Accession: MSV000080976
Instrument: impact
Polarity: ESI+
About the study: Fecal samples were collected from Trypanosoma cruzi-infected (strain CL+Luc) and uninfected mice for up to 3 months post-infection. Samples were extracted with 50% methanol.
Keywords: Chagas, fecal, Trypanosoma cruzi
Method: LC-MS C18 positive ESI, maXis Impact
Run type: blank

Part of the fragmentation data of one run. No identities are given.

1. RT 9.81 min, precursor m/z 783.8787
strong (>30%): 783.8771
medium (5-30%): 175.1369 409.2685 438.2907 447.2941 467.3125 496.3340 496.8369 583.3968 737.4996

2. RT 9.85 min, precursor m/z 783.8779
strong (>30%): 783.8765
medium (5-30%): 380.2477 409.2690 438.2921 467.3091 467.8137 496.3316 525.3533 554.3747 621.4188

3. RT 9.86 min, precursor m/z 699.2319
strong (>30%): 699.2279
medium (5-30%): 117.0954 175.1366 226.9545 460.3077 467.3114 496.8328 525.3552 554.8690 612.4138

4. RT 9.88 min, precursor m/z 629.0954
strong (>30%): 629.0974
medium (5-30%): 87.0487 496.3364
weak (<5%): 117.0959 158.9684 226.9553 233.1773 382.8271 467.3124 625.4041

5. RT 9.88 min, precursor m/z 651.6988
strong (>30%): 651.7012
medium (5-30%): 380.2437 409.2688 467.3091 496.3279 525.3544 525.8524 554.8708 583.3817 649.4255

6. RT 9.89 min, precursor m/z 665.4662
strong (>30%): 662.4516 662.7021 662.9523 663.2044 663.4507
medium (5-30%): 87.0464 226.9526 525.8600 661.9557 663.7034

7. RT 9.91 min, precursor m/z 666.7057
strong (>30%): 666.7034
medium (5-30%): 158.9672 226.9557 447.2930 518.3515 526.3446 662.9586 663.2068 663.4622 663.7085

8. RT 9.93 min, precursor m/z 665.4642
strong (>30%): 662.4543 662.7030 662.9504 663.2079 663.4635
medium (5-30%): 117.0965 226.9579 389.2549 554.3843 583.3971

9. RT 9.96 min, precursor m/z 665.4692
strong (>30%): 662.4511 662.7050 662.9548 663.2036 663.4598
medium (5-30%): 87.0509 158.9675 226.9540 438.7849 621.4136

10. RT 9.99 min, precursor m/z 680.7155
strong (>30%): 677.4546 677.7070 677.9606 678.2095 680.7180
medium (5-30%): 525.3484 678.1353 678.4140 678.4617 678.7153

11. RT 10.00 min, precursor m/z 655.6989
strong (>30%): 652.1954 652.4493 655.6932
medium (5-30%): 87.0505 175.1356 216.9285 547.3708 641.4372 651.9548 652.6980

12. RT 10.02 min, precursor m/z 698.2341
strong (>30%): 117.0955 158.9680 175.1365 226.9539 438.2917 496.3339 525.3503 677.7140 695.2291 695.4764

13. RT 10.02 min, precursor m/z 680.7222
strong (>30%): 677.4100 677.4573 677.7069 677.9576 678.2086 680.7194
medium (5-30%): 438.2907 678.4108 678.4626 678.7169

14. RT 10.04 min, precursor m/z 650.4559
strong (>30%): 647.4291 647.7613 648.1029 648.4435 648.7780
medium (5-30%): 380.2489 389.2521 409.2715 554.8763 646.9293

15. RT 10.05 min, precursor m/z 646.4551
strong (>30%): 380.2485 409.2691 438.2847 447.2924 496.3314 525.3521 525.8613 644.4371 644.6906 644.9392

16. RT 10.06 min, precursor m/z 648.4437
strong (>30%): 648.4429
medium (5-30%): 117.0956 409.2682 438.2943 447.2960 467.3107 554.3748 554.8733 645.1950 646.4278

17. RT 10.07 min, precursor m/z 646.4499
strong (>30%): 87.0502 117.0951 371.2401 409.2725 438.2903 467.3097 496.3277 644.4354 644.6863 644.9379

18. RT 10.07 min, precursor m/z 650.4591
strong (>30%): 647.4257 647.7633 648.1078 648.4445 648.7794
medium (5-30%): 409.2693 467.3106 496.3296 554.3792 583.8967

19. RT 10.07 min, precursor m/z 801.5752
strong (>30%): 117.0961 175.1375 186.1268 409.2683 447.2969 467.3152 505.3391 525.3535 737.5022 795.5406

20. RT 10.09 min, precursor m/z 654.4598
strong (>30%): 651.4451 651.6975 651.9484 652.1998
medium (5-30%): 216.9277 226.9519 438.2903 496.3290 652.4515 652.6967

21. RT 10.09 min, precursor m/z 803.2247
strong (>30%): 803.2226
medium (5-30%): 117.0961 380.2556 409.2671 438.2893 496.3299 496.8329 525.3476 525.8551 737.5051

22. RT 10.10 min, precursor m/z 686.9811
strong (>30%): 117.0949 409.2680 438.2900 447.2961 467.3088 554.3775 583.3993 583.8945 612.4227 666.9526

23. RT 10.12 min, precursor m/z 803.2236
strong (>30%): 803.2238
medium (5-30%): 117.0958 409.2684 438.2894 467.3083 467.8111 525.3540 621.4196 679.4595 737.5023

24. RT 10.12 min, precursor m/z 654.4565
strong (>30%): 651.4495 651.6979 651.9492 652.1974
medium (5-30%): 158.9680 226.9525 438.2894 651.7702 652.4477 652.6991

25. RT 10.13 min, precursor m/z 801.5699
strong (>30%): 117.0945 380.2469 389.2514 409.2688 438.2907 467.3110 496.3299 525.3530 554.3718 583.3914

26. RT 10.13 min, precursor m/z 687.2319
strong (>30%): 87.0496 117.0935 351.2212 467.3132 496.3288 525.3507 583.3901 598.3952 666.7060 666.9459

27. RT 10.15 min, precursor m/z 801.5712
strong (>30%): 117.0958 175.1380 409.2720 438.2903 467.3113 496.3260 525.3557 621.4197 737.5040 795.5398

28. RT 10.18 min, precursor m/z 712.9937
strong (>30%): 709.4915 709.7449 709.9839 710.2369 710.4919
medium (5-30%): 117.0922 216.9283 496.3290 710.7419 710.9965

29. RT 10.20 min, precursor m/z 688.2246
strong (>30%): 688.2224
medium (5-30%): 157.1286 175.1344 226.9551 233.1802 438.2913 496.3349 554.3732 667.4473 670.4643

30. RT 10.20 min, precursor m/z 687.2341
strong (>30%): 87.0490 117.0958 157.1248 395.2537 409.2668 496.3317 525.3505 554.3781 583.3965 666.7812
